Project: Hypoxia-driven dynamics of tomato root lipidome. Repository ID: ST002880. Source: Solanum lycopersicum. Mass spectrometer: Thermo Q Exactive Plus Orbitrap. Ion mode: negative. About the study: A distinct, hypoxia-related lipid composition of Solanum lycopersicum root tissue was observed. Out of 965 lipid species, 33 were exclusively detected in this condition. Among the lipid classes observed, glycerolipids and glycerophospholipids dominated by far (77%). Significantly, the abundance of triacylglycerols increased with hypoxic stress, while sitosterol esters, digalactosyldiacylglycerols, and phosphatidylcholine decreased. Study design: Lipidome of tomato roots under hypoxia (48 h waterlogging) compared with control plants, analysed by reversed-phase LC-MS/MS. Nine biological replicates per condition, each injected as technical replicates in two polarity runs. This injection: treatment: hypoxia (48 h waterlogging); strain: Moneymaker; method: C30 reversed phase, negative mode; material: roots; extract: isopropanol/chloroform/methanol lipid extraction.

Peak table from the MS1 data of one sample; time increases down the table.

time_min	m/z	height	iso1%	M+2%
38.39	157.0106	7.5e4	-	-
38.39	249.9778	7.4e4	-	-
38.42	128.9582	3.9e5	-	-
38.42	260.9161	3.0e5	-	-
38.42	261.9139	2.7e5	-	-
38.42	149.9355	2.3e5	-	-
38.42	130.9276	2.1e5	-	-
38.42	328.9036	1.6e5	-	-
38.42	118.9350	1.4e5	-	-
38.42	329.9012	1.2e5	-	-
38.42	262.9116	1.2e5	-	-
38.42	396.8907	7.5e4	-	-
38.42	196.9462	7.4e4	-	-
38.42	115.9404	6.9e4	-	-
38.42	397.8886	6.8e4	-	-
38.45	125.9275	8.7e4	-	-
38.45	343.9947	7.0e4	-	-
38.48	100.9244	4.5e5	-	-
38.48	131.9143	3.8e5	-	-
38.48	118.9254	3.6e5	-	-
38.48	228.9053	2.5e5	-	-
38.48	328.8102	6.9e4	-	-
38.48	158.9229	5.9e4	-	-
38.50	224.8797	4.2e5	-	-
38.50	218.8773	3.9e5	-	-
38.50	312.8362	2.8e5	21	-
38.50	190.8875	2.6e5	-	-
38.50	188.8869	1.7e5	-	-
38.50	187.8879	1.6e5	-	-
38.50	184.8889	1.6e5	-	-
38.50	161.9174	1.2e5	14	-
38.50	115.9234	1.2e5	-	-
38.50	102.9305	1.2e5	-	-
38.50	189.8881	1.1e5	-	-
38.50	101.9226	1.1e5	-	-
38.50	186.8871	1.1e5	-	-
38.50	144.9282	1.0e5	-	-
38.50	192.8896	1.0e5	-	-
38.50	116.9314	9.7e4	-	-
38.50	328.8311	8.8e4	-	-
38.50	115.9229	7.7e4	-	-
38.50	116.9306	7.6e4	-	-
38.50	326.8882	7.4e4	-	-
38.53	101.9322	4.9e5	6	-
38.53	336.8554	4.7e5	14	47
38.53	334.8545	3.7e5	-	-
38.53	333.8557	3.6e5	-	-
38.53	330.8568	3.0e5	8	62
38.53	130.9276	2.7e5	-	-
38.53	335.8559	2.1e5	-	-
38.53	242.9055	2.0e5	-	-
38.53	260.8988	1.8e5	-	-
38.53	134.9205	1.7e5	-	-
38.53	235.0846	1.2e5	-	-
38.53	116.9689	7.8e4	-	-
38.56	156.9799	4.0e5	-	-
38.56	201.8582	3.5e5	5	-
38.56	256.9061	3.4e5	-	-
38.56	236.0824	1.1e5	-	-
38.56	144.9160	1.0e5	-	-
38.56	115.9148	9.7e4	-	-
38.56	148.9377	8.6e4	-	-
38.56	193.0375	7.6e4	-	-
38.56	116.9228	6.5e4	-	-
38.61	216.8532	2.5e5	-	-
38.61	351.9068	1.6e5	21	-
38.61	228.8533	1.5e5	-	-
38.61	275.8954	1.1e5	-	-
38.61	193.9307	9.8e4	-	-
38.61	260.8434	8.1e4	-	-
38.61	202.8566	7.7e4	-	-
38.61	116.9673	7.4e4	-	-
38.62	148.9176	1.8e5	-	-
38.62	336.9122	9.7e4	-	-
38.62	128.9272	7.5e4	-	-
38.62	379.9382	7.4e4	-	-
38.62	362.8753	5.9e4	-	-
38.62	307.8807	5.6e4	-	-
38.64	115.9149	1.0e5	-	-
38.66	198.8636	1.5e5	-	-
38.66	245.8484	6.1e4	-	-
38.68	114.9326	4.7e5	-	-
38.68	244.8484	2.9e5	-	-
38.68	363.9434	1.4e5	-	-
38.68	115.9590	1.0e5	15	-
38.68	144.9777	8.8e4	-	-
38.69	335.9121	4.1e5	-	-
38.69	358.8259	6.3e4	37	-
38.71	115.8787	1.1e5	-	-
38.71	144.9168	9.7e4	-	-
38.73	118.9313	9.2e4	-	-
38.73	144.9270	7.2e4	-	-
38.74	147.9200	2.0e5	-	-
38.74	144.8655	9.6e4	-	-
38.75	115.9150	9.6e4	-	-
38.76	160.9781	6.3e4	-	-
38.83	115.9150	8.9e4	-	-
38.83	293.1759	6.2e4	-	-
38.84	148.9176	1.6e5	-	-
38.84	115.9234	7.8e4	-	-
38.85	144.9163	9.3e4	-	-
38.85	193.9307	7.4e4	-	-
38.85	144.8670	6.6e4	-	-
38.87	160.9781	6.8e4	-	-
38.87	127.0388	5.6e4	-	-
38.88	115.9596	9.3e4	-	-
38.88	144.9785	8.4e4	-	-
38.88	113.0229	6.2e4	-	-
38.93	115.8792	8.4e4	-	-
38.95	115.9230	9.0e4	-	-
38.95	113.0229	6.7e4	-	-
38.96	114.9326	3.5e5	-	-
38.96	117.9177	3.5e5	-	-
38.98	101.9323	3.0e5	-	-
38.99	115.9238	7.0e4	-	-
38.99	115.9606	6.6e4	-	-
38.99	144.9799	5.8e4	-	-
39.00	115.9151	8.5e4	-	-
39.00	128.9272	6.2e4	-	-
39.02	101.9322	3.4e5	-	-
39.02	130.9276	2.2e5	-	-
39.02	116.9236	5.7e4	-	-
39.03	133.9223	4.8e5	-	-
39.08	115.8799	7.4e4	-	-
39.08	144.8672	6.3e4	-	-
39.09	144.9277	7.0e4	-	-
39.11	113.0229	5.9e4	-	-
39.12	115.9152	8.0e4	-	-
39.12	144.9167	7.7e4	-	-
39.12	144.9174	8.4e4	-	-
39.12	193.9307	6.2e4	-	-
39.16	115.9605	6.3e4	-	-
39.16	193.9306	8.1e4	-	-
39.19	133.9223	4.9e5	-	-
39.20	117.9176	3.4e5	-	-
39.20	115.8795	8.3e4	-	-
39.24	117.9177	3.2e5	-	-
39.26	144.9282	7.2e4	-	-
39.27	144.9166	7.9e4	-	-
39.30	115.9152	7.6e4	-	-
39.31	130.9276	2.1e5	-	-
39.31	115.9235	8.6e4	-	-
39.31	113.0229	6.9e4	-	-
39.32	115.9599	8.1e4	-	-
39.33	116.9236	6.1e4	-	-
39.34	117.9177	3.8e5	-	-
39.34	100.9245	2.9e5	-	-
39.34	115.9150	8.9e4	-	-
39.34	193.9307	7.3e4	-	-
39.34	118.9313	6.7e4	-	-
39.36	148.9378	7.8e4	-	-
39.39	133.9223	4.4e5	-	-
39.41	115.8779	6.3e4	-	-
39.48	115.9151	8.8e4	-	-
39.48	133.9223	4.7e5	-	-
39.48	117.9177	3.5e5	-	-
39.48	100.9245	2.7e5	-	-
39.48	115.9605	7.6e4	-	-
39.48	117.0179	6.4e4	-	-
39.51	193.9306	5.8e4	-	-
39.52	115.9151	7.1e4	-	-
39.54	115.9593	8.2e4	-	-
39.55	115.8799	7.0e4	-	-
39.56	117.9237	1.0e5	-	-
39.58	144.8649	7.0e4	15	-
39.59	144.9280	7.0e4	-	-
39.61	113.0229	6.4e4	-	-
39.62	117.9177	3.0e5	-	-
39.62	115.9235	8.0e4	-	-
39.65	130.9276	1.9e5	-	-
39.65	115.9148	7.3e4	-	-
39.66	133.9223	4.4e5	-	-
39.73	144.8659	7.3e4	-	-
39.73	115.9150	6.0e4	-	-
39.74	193.9307	6.9e4	-	-
39.75	133.9223	4.3e5	-	-
39.75	115.8791	7.9e4	-	-
39.75	101.9226	7.5e4	-	-
39.81	118.9253	2.8e5	-	-
39.82	113.0229	6.5e4	-	-
39.83	117.9177	3.7e5	-	-
39.83	114.9326	3.0e5	-	-
39.83	117.9237	1.0e5	-	-
39.83	115.8788	7.9e4	-	-
39.83	115.9149	7.4e4	-	-
39.83	193.9306	5.8e4	-	-
39.84	115.9233	6.8e4	-	-
39.84	118.9313	5.6e4	-	-
39.88	117.9176	3.0e5	-	-
39.88	144.9165	7.8e4	-	-
39.88	144.9173	7.3e4	-	-
39.88	115.9155	6.6e4	-	-
39.89	133.9222	4.0e5	-	-
39.90	115.9596	7.3e4	-	-
39.90	144.9787	6.8e4	-	-
39.92	117.9176	3.6e5	-	-
39.92	131.9143	2.3e5	-	-
39.92	115.8792	7.5e4	-	-
39.92	144.8660	6.8e4	-	-
39.92	193.9306	5.5e4	-	-
39.94	115.9604	5.6e4	-	-
39.99	144.9165	7.8e4	-	-
39.99	115.9150	7.0e4	-	-
40.00	113.0229	7.8e4	-	-
40.00	115.9602	7.6e4	-	-
40.00	144.9788	6.8e4	-	-
40.01	117.9176	3.2e5	-	-
40.01	131.9143	2.3e5	-	-
40.01	115.9231	7.2e4	-	-
40.01	118.9313	5.6e4	-	-
40.06	193.9307	6.3e4	-	-
40.06	148.9378	7.2e4	-	-
40.10	117.9177	2.9e5	-	-
40.11	131.9143	2.0e5	11	-
40.11	144.9163	8.1e4	-	-
40.11	101.9226	7.5e4	-	-
40.11	115.8791	7.3e4	-	-
40.11	115.9151	6.9e4	-	-
40.12	117.9237	8.6e4	-	-
40.14	133.9222	3.9e5	-	-
40.14	115.9588	7.1e4	-	-
40.15	117.9176	3.1e5	-	-
40.15	117.9238	9.8e4	-	-
40.15	115.9151	6.0e4	-	-
40.15	115.8796	5.9e4	-	-
40.16	114.9326	2.8e5	-	-
40.17	131.9143	2.0e5	-	-
40.18	115.9159	5.7e4	-	-
40.19	117.9177	2.9e5	-	-
40.20	130.9276	1.7e5	-	-
40.23	115.9147	5.9e4	-	-
40.24	113.0230	6.7e4	-	-
40.25	133.9223	4.1e5	-	-
40.25	114.9326	2.7e5	-	-
40.25	100.9244	2.7e5	-	-
40.25	131.9143	2.3e5	-	-
40.25	144.9173	7.1e4	-	-
40.25	148.9378	6.8e4	-	-
40.25	144.9791	6.8e4	-	-
40.26	115.9149	7.7e4	-	-
40.26	115.8796	7.1e4	-	-
40.30	115.9604	6.7e4	-	-
40.30	130.9276	1.7e5	-	-
40.31	193.9306	6.4e4	-	-
40.32	115.9235	7.6e4	-	-
40.32	101.9226	7.1e4	-	-
40.32	144.9786	6.5e4	-	-
40.32	118.9313	5.9e4	-	-
40.34	117.9176	3.3e5	-	-
40.35	144.8646	6.1e4	-	-
40.36	115.8780	5.9e4	-	-
40.38	100.9244	2.4e5	-	-
40.40	114.9326	2.7e5	-	-
40.40	130.9276	1.8e5	-	-
40.40	144.9162	8.4e4	-	-
40.40	115.9150	7.1e4	-	-
40.44	117.9176	3.0e5	-	-
40.44	115.9234	7.5e4	-	-
40.45	100.9245	2.6e5	-	-
40.45	115.9152	6.5e4	-	-
40.45	115.9153	6.5e4	-	-
40.46	144.9795	6.2e4	-	-
40.48	144.9167	7.1e4	-	-
40.48	144.8658	6.4e4	-	-
40.52	114.9326	2.8e5	-	-
40.52	148.9176	1.4e5	-	-
40.52	115.8784	7.3e4	-	-
40.53	115.9232	7.9e4	-	-
40.54	193.9306	7.1e4	-	-
40.55	144.9174	6.6e4	-	-
40.56	115.9159	6.1e4	-	-
40.57	115.8796	6.5e4	-	-
40.58	130.9276	1.9e5	-	-
40.59	100.9245	2.6e5	-	-
40.60	115.9152	6.1e4	-	-
40.60	115.8781	5.7e4	-	-
40.62	113.0230	6.4e4	-	-
40.62	144.9779	6.0e4	-	-
40.63	115.9601	6.6e4	-	-
40.64	144.9164	7.2e4	-	-
40.65	193.9306	6.7e4	-	-
40.65	115.8790	6.4e4	-	-
40.65	115.9151	6.1e4	-	-
40.66	115.9147	6.3e4	-	-
40.72	130.9277	1.7e5	-	-
40.72	115.8792	7.7e4	-	-
40.72	115.9149	6.1e4	-	-
40.72	117.9177	3.4e5	-	-
40.72	100.9245	2.6e5	-	-
40.72	193.9307	7.6e4	-	-
40.72	144.9163	7.1e4	-	-
40.72	148.9378	6.8e4	-	-
40.77	113.0233	6.2e4	-	-
40.78	133.9223	3.6e5	-	-
40.78	115.9602	6.9e4	-	-
40.78	144.9796	6.0e4	-	-
40.79	101.9399	1.5e5	-	-
40.79	115.9151	6.9e4	-	-
40.81	144.9166	7.4e4	-	-
40.81	115.9151	6.7e4	-	-
40.83	100.9245	2.2e5	-	-
40.88	133.9223	3.8e5	-	-
40.88	100.9245	2.5e5	-	-
40.89	117.9177	2.8e5	-	-
40.97	117.9177	2.8e5	-	-
40.97	131.9143	2.3e5	-	-
